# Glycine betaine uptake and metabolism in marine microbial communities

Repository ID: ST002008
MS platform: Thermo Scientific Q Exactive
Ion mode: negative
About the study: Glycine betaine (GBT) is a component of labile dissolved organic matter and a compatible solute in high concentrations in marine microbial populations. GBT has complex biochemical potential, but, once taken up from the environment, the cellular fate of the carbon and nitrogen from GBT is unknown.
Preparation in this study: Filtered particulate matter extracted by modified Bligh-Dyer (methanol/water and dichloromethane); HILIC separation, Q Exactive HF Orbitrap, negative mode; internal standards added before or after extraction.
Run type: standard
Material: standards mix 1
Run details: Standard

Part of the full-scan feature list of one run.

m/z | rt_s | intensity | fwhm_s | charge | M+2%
88.987 | 5 | 7.1e5 | 6 | - | -
72.992 | 5 | 6.8e5 | 8 | - | -
121.028 | 5 | 6.5e5 | 12 | - | -
72.008 | 5 | 5.9e5 | 13 | - | -
96.008 | 5 | 5.5e5 | 8 | - | -
82.960 | 5 | 5.1e5 | 4 | - | -
71.013 | 5 | 4.9e5 | 12 | - | -
85.028 | 5 | 4.2e5 | 146 | - | -
115.039 | 5 | 4.0e5 | 12 | - | -
114.019 | 5 | 3.6e5 | 18 | - | -
74.024 | 5 | 3.3e5 | 11 | - | -
99.008 | 5 | 2.3e5 | 14 | - | -
129.018 | 5 | 2.3e5 | 7 | - | -
188.981 | 5 | 2.2e5 | 4 | - | -
331.000 | 5 | 2.2e5 | 8 | - | -
110.024 | 5 | 1.8e5 | 6 | - | -
185.083 | 5 | 1.7e5 | 6 | - | -
113.023 | 5 | 1.7e5 | 6 | - | -
140.046 | 5 | 1.6e5 | 5 | - | -
169.986 | 5 | 1.5e5 | 4 | - | -
92.995 | 5 | 1.5e5 | 5 | - | -
219.984 | 5 | 1.3e5 | 5 | - | -
162.982 | 5 | 1.1e5 | 7 | - | -
96.988 | 5 | 1.1e5 | 4 | - | -
228.210 | 5 | 1.0e5 | 4 | - | -
125.023 | 5 | 1.0e5 | 4 | - | -
143.070 | 5 | 9.9e4 | 6 | - | -
126.904 | 5 | 9.6e4 | 4 | - | -
231.006 | 5 | 9.6e4 | 4 | - | -
112.003 | 5 | 8.8e4 | 5 | - | -
139.039 | 5 | 7.9e4 | 4 | - | -
155.035 | 5 | 6.2e4 | 5 | - | -
169.051 | 5 | 6.0e4 | 4 | - | -
115.003 | 7 | 6.8e5 | 8 | - | -
139.937 | 7 | 4.7e5 | 4 | - | -
165.040 | 7 | 4.4e5 | 6 | - | -
109.941 | 7 | 4.3e5 | 5 | - | -
180.989 | 7 | 3.0e5 | 27 | - | -
194.988 | 7 | 1.5e5 | 5 | - | -
103.039 | 7 | 1.2e5 | 4 | - | -
112.014 | 7 | 1.0e5 | 5 | - | -
101.023 | 8 | 7.5e5 | 7 | - | -
112.985 | 8 | 6.4e5 | 14 | - | -
184.007 | 8 | 5.5e5 | 27 | - | -
88.003 | 8 | 5.1e5 | 8 | - | -
138.910 | 8 | 5.0e5 | 16 | - | -
87.019 | 8 | 2.2e5 | 12 | - | -
144.991 | 8 | 2.1e5 | 20 | - | -
244.986 | 8 | 2.0e5 | 28 | - | -
89.023 | 8 | 1.9e5 | 9 | - | -
68.995 | 8 | 1.6e5 | 6 | - | -
112.998 | 9 | 6.1e5 | 32 | - | -
284.268 | 9 | 2.9e5 | 77 | - | -
344.980 | 9 | 2.9e5 | 27 | - | -
100.003 | 9 | 2.6e5 | 9 | - | -
129.091 | 9 | 1.7e5 | 11 | - | -
141.000 | 9 | 1.2e5 | 9 | - | -
256.847 | 10 | 3.9e5 | 17 | - | -
280.983 | 10 | 2.8e5 | 21 | - | -
228.199 | 10 | 2.2e5 | 4 | - | -
102.055 | 10 | 1.5e5 | 7 | - | -
278.828 | 10 | 1.4e5 | 12 | - | -
143.107 | 11 | 2.6e5 | 7 | - | -
157.012 | 11 | 9.6e4 | 7 | - | -
257.846 | 11 | 9.5e4 | 8 | - | -
60.979 | 13 | 2.2e5 | 7 | - | -
61.005 | 13 | 2.2e5 | 9 | - | -
128.009 | 13 | 9.3e4 | 10 | - | -
60.967 | 14 | 4.5e5 | 10 | - | -
61.027 | 14 | 3.1e5 | 12 | - | -
61.036 | 14 | 2.0e5 | 4 | - | -
188.939 | 14 | 2.0e5 | 21 | - | -
60.947 | 14 | 1.9e5 | 8 | - | -
187.097 | 14 | 1.1e5 | 8 | - | -
162.959 | 15 | 2.0e5 | 33 | - | -
300.810 | 15 | 1.1e5 | 10 | - | -
178.902 | 16 | 3.5e5 | 45 | - | -
156.920 | 16 | 2.0e5 | 42 | - | -
228.189 | 17 | 2.1e5 | 8 | - | -
132.056 | 18 | 6.9e5 | 7 | - | -
159.067 | 18 | 2.6e5 | 4 | - | -
80.011 | 19 | 3.2e5 | 30 | - | -
61.010 | 19 | 1.8e5 | 23 | - | -
284.868 | 19 | 1.8e5 | 22 | - | -
178.844 | 19 | 1.2e5 | 6 | - | -
300.980 | 21 | 2.3e5 | 6 | - | -
100.003 | 21 | 1.2e5 | 7 | - | -
98.024 | 22 | 6.8e5 | 45 | - | -
60.982 | 22 | 6.0e5 | 7 | - | -
244.875 | 22 | 2.8e5 | 26 | - | -
60.978 | 22 | 2.4e5 | 15 | - | -
228.183 | 22 | 2.3e5 | 6 | - | -
227.202 | 22 | 1.9e5 | 11 | - | -
82.029 | 23 | 6.4e5 | 4 | - | -
111.055 | 23 | 5.8e5 | 5 | - | -
123.055 | 23 | 5.7e5 | 10 | - | -
150.066 | 23 | 5.2e5 | 9 | - | -
136.051 | 23 | 5.1e5 | 9 | - | -
210.059 | 23 | 4.5e5 | 12 | - | -
148.051 | 23 | 4.4e5 | 11 | - | -
